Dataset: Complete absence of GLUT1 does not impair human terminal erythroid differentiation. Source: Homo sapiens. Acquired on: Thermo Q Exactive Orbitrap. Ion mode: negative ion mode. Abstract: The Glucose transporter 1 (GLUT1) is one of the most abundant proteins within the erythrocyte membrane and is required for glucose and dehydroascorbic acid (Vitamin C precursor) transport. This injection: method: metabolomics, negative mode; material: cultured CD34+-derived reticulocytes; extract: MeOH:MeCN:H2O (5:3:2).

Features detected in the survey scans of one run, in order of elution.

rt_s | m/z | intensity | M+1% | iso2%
253 | 668.1417 | 1.6e3 | - | -
253 | 336.8985 | 1.4e3 | - | -
253 | 188.8868 | 1.4e3 | - | -
253 | 278.1841 | 1.4e3 | - | -
254 | 99.0070 | 1.8e3 | - | -
254 | 657.1573 | 1.7e3 | - | -
254 | 187.1330 | 1.6e3 | - | -
254 | 121.0280 | 3.3e4 | - | -
254 | 91.0204 | 1.2e4 | - | -
254 | 122.0232 | 6.0e3 | - | -
254 | 96.0075 | 1.9e3 | - | -
254 | 74.9892 | 1.9e3 | - | -
254 | 144.0653 | 1.8e3 | - | -
254 | 87.0435 | 1.8e3 | - | -
254 | 107.0235 | 1.6e3 | - | -
254 | 194.8762 | 1.5e3 | - | -
254 | 216.0541 | 1.4e3 | - | -
255 | 817.1572 | 1.6e3 | - | -
256 | 156.8936 | 2.0e4 | - | -
256 | 140.9846 | 3.3e3 | - | -
256 | 174.8599 | 2.7e3 | - | -
256 | 254.8646 | 2.6e3 | - | -
256 | 284.2675 | 1.9e3 | - | -
256 | 597.0988 | 1.8e3 | - | -
256 | 197.0034 | 1.5e3 | - | -
257 | 158.8919 | 1.2e4 | - | -
257 | 241.8696 | 2.0e3 | - | -
257 | 206.9491 | 1.4e3 | - | -
257 | 155.9457 | 1.4e3 | - | -
257 | 161.0991 | 2.6e3 | - | -
257 | 209.8491 | 2.0e3 | - | -
257 | 641.1259 | 1.6e3 | - | -
257 | 207.8972 | 1.4e3 | - | -
258 | 268.8600 | 3.0e3 | - | -
258 | 213.1853 | 2.2e3 | - | -
258 | 213.0550 | 1.5e3 | - | -
258 | 157.0494 | 1.5e3 | - | -
258 | 176.9481 | 1.5e3 | - | -
259 | 182.8606 | 1.6e3 | - | -
259 | 803.1965 | 1.6e3 | - | -
259 | 156.9235 | 1.5e3 | - | -
259 | 318.8478 | 1.4e3 | - | -
259 | 168.9982 | 1.7e3 | - | -
259 | 208.8479 | 1.4e3 | - | -
260 | 266.8618 | 4.4e3 | - | -
260 | 99.0072 | 2.4e3 | - | -
260 | 116.9587 | 1.8e3 | - | -
260 | 179.8591 | 1.5e3 | - | -
260 | 253.8657 | 1.9e3 | - | -
260 | 220.9357 | 1.5e3 | - | -
260 | 82.0282 | 1.4e3 | - | -
261 | 668.1411 | 2.0e3 | - | -
261 | 266.9414 | 2.3e3 | - | -
262 | 218.9627 | 1.8e3 | - | -
262 | 672.0998 | 1.5e3 | - | -
262 | 120.8953 | 2.1e3 | - | -
262 | 133.0128 | 1.9e3 | - | -
263 | 269.8608 | 5.9e3 | - | -
263 | 122.0232 | 5.4e3 | - | -
263 | 315.8935 | 1.5e3 | - | -
263 | 182.8556 | 1.4e3 | - | -
264 | 162.9668 | 1.3e4 | - | -
264 | 196.9028 | 4.7e3 | - | -
264 | 274.8626 | 3.4e3 | - | -
264 | 254.8646 | 1.6e3 | - | -
265 | 112.0388 | 1.9e3 | - | -
265 | 522.0827 | 1.7e3 | - | -
265 | 180.8893 | 1.6e3 | - | -
265 | 150.8882 | 8.3e3 | - | -
265 | 206.8500 | 2.0e3 | - | -
265 | 115.0022 | 2.0e3 | - | -
265 | 144.0653 | 1.7e3 | - | -
265 | 115.0498 | 1.7e3 | - | -
265 | 400.8679 | 1.6e3 | - | -
266 | 140.9846 | 3.1e3 | - | -
266 | 122.0345 | 1.7e3 | - | -
266 | 259.8529 | 1.4e3 | - | -
267 | 91.0204 | 1.1e4 | - | -
267 | 124.0389 | 3.0e3 | - | -
267 | 184.9845 | 1.8e3 | - | -
267 | 74.9892 | 1.7e3 | - | -
267 | 88.0024 | 1.6e3 | - | -
267 | 126.9036 | 1.5e3 | - | -
267 | 280.9571 | 1.4e3 | - | -
267 | 116.0702 | 1.4e3 | - | -
267 | 118.9254 | 7.5e3 | - | -
267 | 138.9862 | 1.6e3 | - | -
267 | 136.0503 | 1.5e3 | - | -
267 | 111.0436 | 1.5e3 | - | -
267 | 276.9083 | 1.4e3 | - | -
268 | 804.1065 | 1.7e3 | - | -
268 | 445.0844 | 1.5e3 | - | -
268 | 118.9313 | 2.7e3 | - | -
268 | 198.9648 | 2.0e3 | - | -
268 | 168.9719 | 1.5e3 | - | -
268 | 200.9537 | 1.4e3 | - | -
269 | 264.8560 | 1.6e3 | - | -
269 | 241.1805 | 1.4e3 | - | -
270 | 158.8919 | 1.3e4 | - | -
270 | 162.9668 | 1.2e4 | - | -
270 | 163.0389 | 2.2e3 | - | -
270 | 186.9285 | 2.1e3 | - | -
270 | 250.1444 | 1.9e3 | - | -
270 | 176.8579 | 1.6e3 | - | -
270 | 213.1489 | 2.7e3 | - | -
270 | 224.0318 | 1.9e3 | - | -
270 | 352.9453 | 1.6e3 | - | -
270 | 805.1042 | 1.6e3 | - | -
270 | 91.0278 | 1.5e3 | - | -
270 | 139.9092 | 1.4e3 | - | -
270 | 85.0027 | 1.4e3 | - | -
271 | 140.9845 | 2.5e3 | - | -
271 | 281.2482 | 1.4e3 | - | -
272 | 118.9254 | 7.5e3 | - | -
272 | 258.9207 | 1.7e3 | - | -
272 | 234.9232 | 1.7e3 | - | -
272 | 149.0232 | 1.6e3 | - | -
272 | 100.9633 | 2.2e3 | - | -
272 | 262.8525 | 1.9e3 | - | -
272 | 116.9588 | 1.4e3 | - | -
273 | 99.0072 | 2.0e3 | - | -
273 | 684.1727 | 1.9e3 | - | -
273 | 387.0970 | 1.9e3 | - | -
273 | 803.1968 | 1.6e3 | - | -
273 | 115.0022 | 1.5e3 | - | -
273 | 351.2026 | 2.5e3 | - | -
273 | 171.0652 | 2.3e3 | - | -
273 | 91.0285 | 1.6e3 | - | -
273 | 197.9571 | 1.5e3 | - | -
273 | 122.0345 | 1.4e3 | - | -
274 | 142.9738 | 1.7e3 | - | -
275 | 299.0438 | 1.8e3 | - | -
275 | 107.0236 | 1.6e3 | - | -
275 | 136.0502 | 1.5e3 | - | -
275 | 84.9891 | 3.1e4 | - | -
275 | 91.0204 | 1.0e4 | - | -
275 | 656.1597 | 1.7e3 | - | -
275 | 90.0082 | 1.5e3 | - | -
276 | 162.9667 | 1.1e4 | - | -
276 | 118.9254 | 8.2e3 | - | -
276 | 240.0637 | 2.2e3 | - | -
276 | 218.9627 | 1.8e3 | - | -
276 | 110.0344 | 1.7e3 | - | -
276 | 144.0653 | 1.6e3 | - | -
276 | 582.1410 | 1.5e3 | - | -
276 | 641.1262 | 1.7e3 | - | -
276 | 304.9640 | 1.5e3 | - | -
276 | 112.0025 | 1.4e3 | - | -
277 | 400.8680 | 1.5e3 | - | -
277 | 84.9891 | 2.4e4 | - | -
277 | 158.8919 | 1.2e4 | - | -
277 | 113.0593 | 1.5e3 | - | -
278 | 80.9152 | 2.6e3 | - | -
278 | 161.0344 | 2.2e3 | - | -
278 | 199.0966 | 1.8e3 | - | -
278 | 231.0211 | 1.7e3 | - | -
278 | 179.8592 | 1.7e3 | - | -
278 | 377.0034 | 1.7e3 | - | -
278 | 164.0341 | 1.7e3 | - | -
278 | 228.0296 | 1.6e3 | - | -
278 | 187.8877 | 1.6e3 | - | -
278 | 158.0810 | 1.5e3 | - | -
278 | 244.8973 | 1.4e3 | - | -
278 | 253.8658 | 1.4e3 | - | -
279 | 99.0071 | 1.8e3 | - | -
279 | 288.9006 | 1.5e3 | - | -
279 | 113.0341 | 2.0e3 | - | -
279 | 125.0593 | 1.6e3 | - | -
280 | 78.9172 | 2.7e3 | - | -
280 | 140.9845 | 1.8e3 | - | -
280 | 350.8383 | 1.5e3 | - | -
280 | 91.0204 | 9.2e3 | - | -
281 | 162.9668 | 1.3e4 | - | -
281 | 209.8490 | 2.5e3 | - | -
281 | 158.9242 | 1.9e3 | - | -
281 | 168.9982 | 1.8e3 | - | -
281 | 254.9260 | 1.8e3 | - | -
281 | 158.9492 | 1.7e3 | - | -
281 | 188.9708 | 1.7e3 | - | -
282 | 346.0555 | 2.0e3 | - | -
282 | 241.8698 | 1.9e3 | - | -
282 | 115.0022 | 1.8e3 | - | -
282 | 149.0595 | 1.7e3 | - | -
283 | 140.9845 | 2.6e3 | - | -
283 | 315.8934 | 1.6e3 | - | -
283 | 230.0453 | 1.5e3 | - | -
283 | 84.9891 | 2.6e4 | - | -
283 | 597.0986 | 1.9e3 | - | -
283 | 155.0450 | 1.4e3 | - | -
285 | 162.9668 | 1.1e4 | - | -
285 | 206.9491 | 2.1e3 | - | -
285 | 166.9826 | 1.7e3 | - | -
285 | 99.0435 | 1.7e3 | - | -
285 | 523.0795 | 1.4e3 | - | -
287 | 99.0072 | 2.1e3 | - | -
287 | 250.1445 | 2.0e3 | - | -
287 | 198.9648 | 1.7e3 | - | -
287 | 290.9238 | 2.6e3 | - | -
287 | 240.0635 | 2.3e3 | - | -
287 | 216.0540 | 1.9e3 | - | -
